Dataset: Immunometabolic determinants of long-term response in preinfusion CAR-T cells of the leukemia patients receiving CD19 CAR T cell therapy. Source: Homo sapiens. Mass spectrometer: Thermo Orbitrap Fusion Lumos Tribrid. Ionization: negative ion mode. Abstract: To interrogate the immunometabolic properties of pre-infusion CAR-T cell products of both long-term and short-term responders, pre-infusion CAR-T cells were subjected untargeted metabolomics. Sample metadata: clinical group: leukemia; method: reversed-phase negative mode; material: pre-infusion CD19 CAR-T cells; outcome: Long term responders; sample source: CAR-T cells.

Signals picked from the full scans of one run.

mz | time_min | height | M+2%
202.055 | 5.77 | 7.0e4 | -
145.087 | 5.77 | 5.2e4 | -
226.995 | 5.78 | 1.9e5 | -
168.990 | 5.78 | 9.7e4 | -
201.683 | 5.82 | 9.2e4 | -
199.099 | 5.83 | 1.0e5 | -
173.082 | 5.83 | 1.8e5 | -
153.031 | 5.83 | 6.2e4 | -
126.905 | 5.85 | 1.7e5 | -
228.994 | 5.87 | 2.1e5 | -
209.079 | 5.88 | 8.6e4 | -
125.097 | 5.88 | 5.1e4 | -
202.049 | 5.92 | 4.9e4 | -
202.052 | 5.93 | 6.7e4 | -
126.905 | 5.97 | 2.1e5 | -
122.036 | 5.98 | 5.9e4 | -
129.020 | 6.01 | 7.1e4 | -
202.037 | 6.01 | 5.8e4 | -
112.999 | 6.02 | 2.0e5 | -
106.041 | 6.03 | 9.2e4 | -
109.041 | 6.03 | 8.3e4 | -
125.036 | 6.03 | 7.3e4 | -
202.048 | 6.03 | 5.5e4 | -
223.028 | 6.05 | 9.3e4 | -
142.993 | 6.06 | 6.6e4 | -
171.103 | 6.06 | 5.9e4 | -
165.031 | 6.06 | 5.7e4 | -
202.112 | 6.06 | 5.1e4 | -
241.011 | 6.07 | 1.7e5 | -
201.683 | 6.07 | 1.0e5 | -
174.999 | 6.07 | 7.5e4 | -
239.015 | 6.07 | 4.9e4 | -
227.093 | 6.08 | 3.6e5 | -
214.145 | 6.09 | 1.4e5 | -
243.124 | 6.09 | 5.8e4 | -
245.140 | 6.10 | 6.8e4 | -
182.010 | 6.10 | 6.1e4 | -
202.055 | 6.10 | 1.6e5 | -
202.099 | 6.10 | 1.5e5 | -
202.109 | 6.10 | 6.7e4 | -
201.352 | 6.10 | 6.2e4 | -
202.809 | 6.10 | 5.7e4 | -
202.045 | 6.10 | 5.2e4 | -
202.058 | 6.11 | 2.2e5 | -
202.475 | 6.11 | 8.3e4 | -
808.313 | 6.11 | 6.2e4 | -
112.999 | 6.14 | 1.7e5 | -
145.087 | 6.17 | 1.0e5 | -
112.999 | 6.20 | 1.6e5 | -
202.472 | 6.21 | 5.6e4 | -
202.039 | 6.23 | 5.6e4 | -
202.055 | 6.25 | 1.2e5 | -
202.106 | 6.25 | 6.9e4 | -
259.001 | 6.27 | 3.4e5 | -
180.990 | 6.27 | 3.0e5 | -
170.988 | 6.27 | 2.2e5 | -
162.839 | 6.27 | 1.2e5 | -
188.998 | 6.27 | 1.0e5 | -
215.869 | 6.27 | 9.1e4 | -
219.846 | 6.27 | 6.5e4 | -
173.003 | 6.27 | 6.2e4 | -
187.862 | 6.27 | 5.1e4 | -
257.140 | 6.27 | 5.0e4 | -
160.842 | 6.28 | 1.5e5 | -
137.025 | 6.28 | 1.3e5 | 33
206.988 | 6.28 | 1.2e5 | -
202.475 | 6.28 | 9.7e4 | -
315.145 | 6.28 | 8.8e4 | -
202.052 | 6.28 | 5.9e4 | -
196.026 | 6.28 | 5.7e4 | -
221.843 | 6.28 | 4.9e4 | -
223.028 | 6.29 | 1.3e5 | -
122.036 | 6.29 | 1.1e5 | -
106.041 | 6.30 | 2.3e5 | -
112.999 | 6.30 | 2.2e5 | -
109.041 | 6.30 | 1.7e5 | -
111.020 | 6.30 | 1.3e5 | -
137.036 | 6.30 | 1.2e5 | -
125.036 | 6.30 | 1.1e5 | -
136.052 | 6.30 | 9.4e4 | -
148.052 | 6.30 | 8.0e4 | -
116.035 | 6.30 | 7.1e4 | -
130.041 | 6.30 | 6.1e4 | -
152.047 | 6.30 | 5.8e4 | -
116.026 | 6.30 | 5.3e4 | -
123.020 | 6.30 | 5.2e4 | -
126.031 | 6.30 | 4.9e4 | -
371.031 | 6.31 | 7.3e4 | -
113.036 | 6.31 | 4.8e4 | -
141.031 | 6.31 | 9.0e4 | -
185.082 | 6.35 | 5.3e4 | -
126.905 | 6.37 | 2.3e5 | -
201.686 | 6.39 | 1.1e5 | -
202.058 | 6.41 | 1.8e5 | -
202.042 | 6.41 | 5.5e4 | -
202.090 | 6.42 | 3.3e5 | -
201.682 | 6.42 | 8.3e4 | -
196.986 | 6.42 | 6.2e4 | -
146.966 | 6.43 | 2.5e5 | -
168.031 | 6.43 | 7.0e4 | -
159.103 | 6.43 | 6.8e4 | -
193.010 | 6.43 | 5.8e4 | -
180.974 | 6.43 | 5.1e4 | -
211.000 | 6.45 | 2.1e5 | -
202.048 | 6.45 | 8.7e4 | -
244.986 | 6.46 | 1.6e5 | -
808.312 | 6.46 | 6.6e4 | -
394.891 | 6.46 | 5.3e4 | -
129.976 | 6.47 | 6.6e4 | -
228.161 | 6.49 | 3.0e5 | -
299.027 | 6.49 | 7.7e4 | -
259.155 | 6.49 | 6.5e4 | -
257.140 | 6.49 | 5.8e4 | -
202.058 | 6.50 | 2.2e5 | -
158.979 | 6.50 | 7.5e4 | -
273.017 | 6.53 | 2.3e5 | -
202.473 | 6.53 | 1.0e5 | -
215.869 | 6.54 | 5.1e4 | -
192.990 | 6.55 | 3.0e5 | -
164.997 | 6.55 | 1.0e5 | -
242.944 | 6.57 | 5.7e4 | -
207.066 | 6.59 | 4.9e4 | -
106.041 | 6.61 | 7.9e4 | -
202.042 | 6.61 | 5.8e4 | -
223.020 | 6.64 | 7.6e4 | -
202.099 | 6.67 | 1.7e5 | -
207.005 | 6.69 | 6.7e4 | -
202.476 | 6.70 | 7.2e4 | -
173.119 | 6.72 | 8.9e4 | -
237.111 | 6.73 | 5.4e4 | -
152.036 | 6.75 | 2.6e5 | -
183.005 | 6.75 | 6.3e4 | -
228.991 | 6.76 | 3.5e5 | -
231.006 | 6.76 | 1.5e5 | -
211.098 | 6.76 | 7.5e4 | -
167.108 | 6.76 | 7.1e4 | -
236.097 | 6.77 | 6.7e4 | -
159.103 | 6.79 | 9.8e4 | -
208.984 | 6.82 | 1.7e5 | -
176.998 | 6.83 | 1.8e5 | -
152.997 | 6.83 | 2.6e5 | -
216.993 | 6.83 | 8.8e4 | -
294.066 | 6.83 | 6.7e4 | -
201.682 | 6.84 | 9.2e4 | -
357.062 | 6.84 | 6.3e4 | -
273.171 | 6.84 | 5.8e4 | -
213.015 | 6.85 | 1.4e5 | -
132.991 | 6.87 | 6.6e4 | -
202.057 | 6.89 | 2.0e5 | -
224.979 | 6.90 | 5.6e4 | -
250.995 | 6.91 | 1.7e5 | -
202.052 | 6.92 | 8.7e4 | -
224.996 | 6.96 | 1.9e5 | -
205.009 | 6.96 | 1.6e5 | -
202.049 | 6.96 | 1.2e5 | -
204.989 | 6.97 | 2.4e5 | -
245.004 | 6.97 | 1.7e5 | -
514.285 | 6.97 | 1.1e5 | -
173.119 | 6.99 | 8.9e4 | -
202.041 | 6.99 | 8.8e4 | -
145.009 | 7.03 | 8.6e4 | -
209.003 | 7.04 | 1.6e5 | -
276.992 | 7.05 | 2.6e5 | -
202.046 | 7.05 | 1.2e5 | -
190.994 | 7.05 | 1.1e5 | -
202.115 | 7.05 | 5.0e4 | -
201.686 | 7.06 | 1.4e5 | -
185.003 | 7.06 | 9.8e4 | -
202.472 | 7.06 | 7.1e4 | -
202.109 | 7.08 | 7.8e4 | -
116.996 | 7.09 | 1.3e5 | -
168.990 | 7.09 | 5.5e4 | -
223.000 | 7.10 | 3.2e5 | -
174.999 | 7.10 | 1.7e5 | -
179.072 | 7.10 | 9.9e4 | -
201.999 | 7.10 | 8.9e4 | -
808.312 | 7.10 | 8.4e4 | -
315.027 | 7.10 | 7.8e4 | -
251.127 | 7.10 | 6.0e4 | -
202.119 | 7.11 | 5.0e4 | -
202.472 | 7.14 | 1.6e5 | -
202.041 | 7.14 | 9.4e4 | -
201.683 | 7.17 | 1.9e5 | -
274.976 | 7.17 | 5.5e4 | -
202.046 | 7.18 | 9.9e4 | -
287.033 | 7.18 | 7.3e4 | -
202.115 | 7.18 | 6.1e4 | -
197.022 | 7.19 | 1.5e5 | -
198.984 | 7.19 | 1.1e5 | -
218.989 | 7.20 | 3.5e5 | -
220.985 | 7.20 | 3.2e5 | -
238.995 | 7.20 | 3.1e5 | -
260.998 | 7.20 | 2.4e5 | -
186.999 | 7.20 | 1.7e5 | -
233.005 | 7.20 | 9.7e4 | -
287.223 | 7.21 | 8.0e4 | -
179.013 | 7.21 | 6.2e4 | -
166.051 | 7.22 | 2.5e5 | -
180.993 | 7.22 | 4.9e4 | -
256.192 | 7.23 | 6.5e4 | -
255.006 | 7.24 | 2.0e5 | -
305.023 | 7.24 | 1.7e5 | -
194.989 | 7.24 | 1.6e5 | -
265.011 | 7.24 | 1.5e5 | -
130.993 | 7.24 | 1.4e5 | -
255.026 | 7.24 | 8.6e4 | -
268.986 | 7.25 | 3.0e5 | -
337.030 | 7.25 | 2.4e5 | -
241.047 | 7.25 | 7.0e4 | -
221.082 | 7.27 | 6.9e4 | -
213.150 | 7.27 | 6.1e4 | -
202.061 | 7.28 | 3.3e5 | -
212.998 | 7.28 | 1.4e5 | -
202.046 | 7.28 | 8.9e4 | -
197.004 | 7.29 | 2.0e5 | -
201.686 | 7.29 | 1.9e5 | -
202.992 | 7.29 | 1.4e5 | -
298.157 | 7.29 | 1.3e5 | -
169.009 | 7.29 | 6.5e4 | -
301.049 | 7.29 | 5.0e4 | -
239.013 | 7.29 | 5.6e4 | -
173.119 | 7.30 | 1.5e5 | -
146.988 | 7.30 | 1.3e5 | -
207.005 | 7.30 | 7.8e4 | -
166.993 | 7.30 | 6.6e4 | -
260.980 | 7.31 | 1.1e5 | -
323.014 | 7.32 | 3.7e5 | -
216.990 | 7.32 | 1.5e5 | -
211.019 | 7.32 | 8.0e4 | -
180.990 | 7.33 | 7.6e4 | -
202.112 | 7.33 | 7.5e4 | -
202.126 | 7.33 | 5.3e4 | -
267.026 | 7.33 | 5.0e4 | -
335.034 | 7.34 | 8.4e4 | -
227.129 | 7.35 | 1.5e5 | -
202.036 | 7.35 | 9.5e4 | -
217.009 | 7.35 | 8.0e4 | -
227.013 | 7.35 | 6.5e4 | -
248.980 | 7.36 | 1.7e5 | -
297.047 | 7.36 | 1.3e5 | -
315.182 | 7.36 | 5.4e4 | -
178.994 | 7.37 | 1.4e5 | -
251.093 | 7.38 | 2.8e5 | -
229.010 | 7.39 | 2.9e5 | -
333.018 | 7.39 | 1.9e5 | -
353.025 | 7.39 | 1.9e5 | -
249.016 | 7.39 | 1.1e5 | -
239.014 | 7.39 | 5.5e4 | -
179.108 | 7.39 | 5.4e4 | -
166.051 | 7.41 | 1.2e5 | -
319.039 | 7.41 | 1.1e5 | -
285.208 | 7.42 | 1.4e5 | -
162.999 | 7.42 | 1.3e5 | -
214.994 | 7.43 | 3.5e5 | -
202.103 | 7.43 | 2.8e5 | -
202.109 | 7.43 | 1.2e5 | -
347.034 | 7.43 | 8.4e4 | -
423.030 | 7.43 | 5.5e4 | -
288.992 | 7.45 | 1.9e5 | -
265.143 | 7.45 | 6.9e4 | -
191.014 | 7.45 | 5.6e4 | -
202.050 | 7.46 | 3.0e5 | -
259.001 | 7.46 | 3.0e5 | -
154.993 | 7.46 | 1.3e5 | -
285.017 | 7.46 | 1.2e5 | -
316.948 | 7.46 | 5.5e4 | -
257.004 | 7.46 | 1.5e5 | -
275.013 | 7.46 | 1.0e5 | -
187.134 | 7.46 | 7.8e4 | -
283.192 | 7.46 | 5.9e4 | -
333.055 | 7.46 | 4.9e4 | -
351.009 | 7.47 | 3.2e5 | -
262.995 | 7.47 | 2.7e5 | -
236.996 | 7.47 | 2.6e5 | -
369.036 | 7.47 | 2.2e5 | -
226.995 | 7.47 | 2.1e5 | -
365.024 | 7.47 | 1.9e5 | -
277.010 | 7.47 | 1.4e5 | -
219.006 | 7.47 | 1.3e5 | -
269.022 | 7.47 | 1.3e5 | -
297.047 | 7.47 | 9.9e4 | -
253.011 | 7.47 | 9.9e4 | -
284.981 | 7.47 | 9.1e4 | -
199.000 | 7.47 | 8.8e4 | -
412.988 | 7.47 | 5.0e4 | -
521.027 | 7.47 | 4.8e4 | -
201.682 | 7.48 | 2.8e5 | -
319.002 | 7.48 | 2.5e5 | -
303.008 | 7.48 | 2.4e5 | -
503.037 | 7.48 | 4.9e4 | -
236.980 | 7.50 | 2.6e5 | -
202.000 | 7.50 | 1.3e5 | -
202.116 | 7.51 | 1.1e5 | -
271.019 | 7.51 | 9.0e4 | -
252.975 | 7.51 | 8.3e4 | -
234.984 | 7.51 | 8.2e4 | -
162.983 | 7.51 | 5.8e4 | -
311.033 | 7.52 | 5.3e4 | -
197.022 | 7.53 | 7.2e4 | -
487.043 | 7.54 | 5.5e4 | -
209.155 | 7.56 | 2.2e5 | -
253.145 | 7.56 | 1.8e5 | -
297.017 | 7.56 | 1.2e5 | -
808.286 | 7.56 | 1.1e5 | -
248.961 | 7.56 | 7.7e4 | -
210.983 | 7.56 | 5.6e4 | -
412.988 | 7.56 | 5.3e4 | -
287.013 | 7.57 | 2.8e5 | -
230.987 | 7.57 | 2.8e5 | -
326.989 | 7.57 | 2.8e5 | -
267.007 | 7.57 | 2.7e5 | -
242.987 | 7.57 | 2.6e5 | -
335.014 | 7.57 | 2.5e5 | -
252.991 | 7.57 | 2.2e5 | -
294.983 | 7.57 | 1.9e5 | -
235.000 | 7.57 | 1.8e5 | -
309.017 | 7.57 | 1.3e5 | -
303.027 | 7.57 | 9.5e4 | -
351.046 | 7.57 | 9.5e4 | -
316.987 | 7.58 | 2.8e5 | -
261.016 | 7.58 | 1.7e5 | -
251.096 | 7.58 | 1.6e5 | -
281.022 | 7.58 | 9.2e4 | -
248.080 | 7.58 | 5.3e4 | -
272.997 | 7.59 | 3.1e5 | -
317.023 | 7.59 | 1.4e5 | -
237.016 | 7.59 | 7.1e4 | -
239.014 | 7.59 | 6.4e4 | -
207.006 | 7.59 | 6.2e4 | -
291.027 | 7.59 | 5.3e4 | -
318.983 | 7.60 | 3.5e5 | -
248.996 | 7.60 | 2.5e5 | -
180.990 | 7.60 | 6.1e4 | -
296.980 | 7.61 | 2.5e5 | -
280.986 | 7.62 | 3.1e5 | -
339.201 | 7.62 | 1.1e5 | -
331.039 | 7.62 | 5.3e4 | -
281.003 | 7.62 | 2.7e5 | -
399.046 | 7.62 | 7.5e4 | -
245.021 | 7.62 | 7.4e4 | -
357.037 | 7.62 | 5.8e4 | -
267.026 | 7.62 | 5.2e4 | -
235.019 | 7.62 | 5.1e4 | -
322.978 | 7.62 | 5.0e4 | -
336.993 | 7.63 | 2.8e5 | -
201.686 | 7.64 | 3.5e5 | -
202.049 | 7.64 | 1.9e5 | -
367.040 | 7.64 | 7.8e4 | -
342.984 | 7.65 | 1.8e5 | -
128.997 | 7.65 | 6.0e4 | -
491.055 | 7.65 | 5.6e4 | -
307.019 | 7.66 | 2.2e5 | -
389.043 | 7.66 | 5.1e4 | -
319.020 | 7.67 | 2.3e5 | -
367.021 | 7.67 | 2.2e5 | -
348.993 | 7.67 | 2.1e5 | -
310.995 | 7.67 | 1.8e5 | -
808.313 | 7.67 | 1.6e5 | -
244.985 | 7.67 | 1.5e5 | -
349.030 | 7.67 | 1.3e5 | -
251.012 | 7.67 | 1.2e5 | -
383.052 | 7.67 | 1.1e5 | -
379.040 | 7.67 | 9.7e4 | -
301.029 | 7.67 | 9.4e4 | -
283.192 | 7.67 | 7.6e4 | -
310.978 | 7.67 | 6.3e4 | -
424.988 | 7.67 | 5.3e4 | -
342.008 | 7.68 | 5.7e4 | -
274.995 | 7.70 | 2.2e5 | -
202.472 | 7.71 | 3.3e5 | -
346.995 | 7.71 | 3.1e5 | -
231.006 | 7.71 | 2.1e5 | -
201.999 | 7.71 | 1.2e5 | -
134.895 | 7.71 | 7.9e4 | -
356.980 | 7.71 | 7.6e4 | -
140.996 | 7.71 | 6.0e4 | -
521.007 | 7.71 | 5.0e4 | -
254.987 | 7.72 | 2.5e5 | -
286.977 | 7.72 | 1.3e5 | -
321.036 | 7.72 | 5.9e4 | -
295.001 | 7.73 | 2.5e5 | -
221.004 | 7.73 | 8.9e4 | -
458.991 | 7.73 | 5.8e4 | -
299.013 | 7.74 | 2.1e5 | -
339.026 | 7.74 | 1.3e5 | -
363.046 | 7.74 | 5.8e4 | -
397.067 | 7.74 | 5.5e4 | -
347.014 | 7.75 | 2.2e5 | -
361.030 | 7.75 | 1.2e5 | -
293.023 | 7.75 | 1.1e5 | -
306.007 | 7.75 | 6.8e4 | -
565.034 | 7.75 | 6.6e4 | -
516.995 | 7.75 | 5.2e4 | -
374.990 | 7.76 | 3.5e5 | -
187.134 | 7.76 | 1.8e5 | -
328.987 | 7.76 | 1.6e5 | -
180.067 | 7.76 | 9.5e4 | -
236.106 | 7.78 | 2.6e5 | -
221.155 | 7.78 | 1.5e5 | -
304.986 | 7.78 | 1.3e5 | -
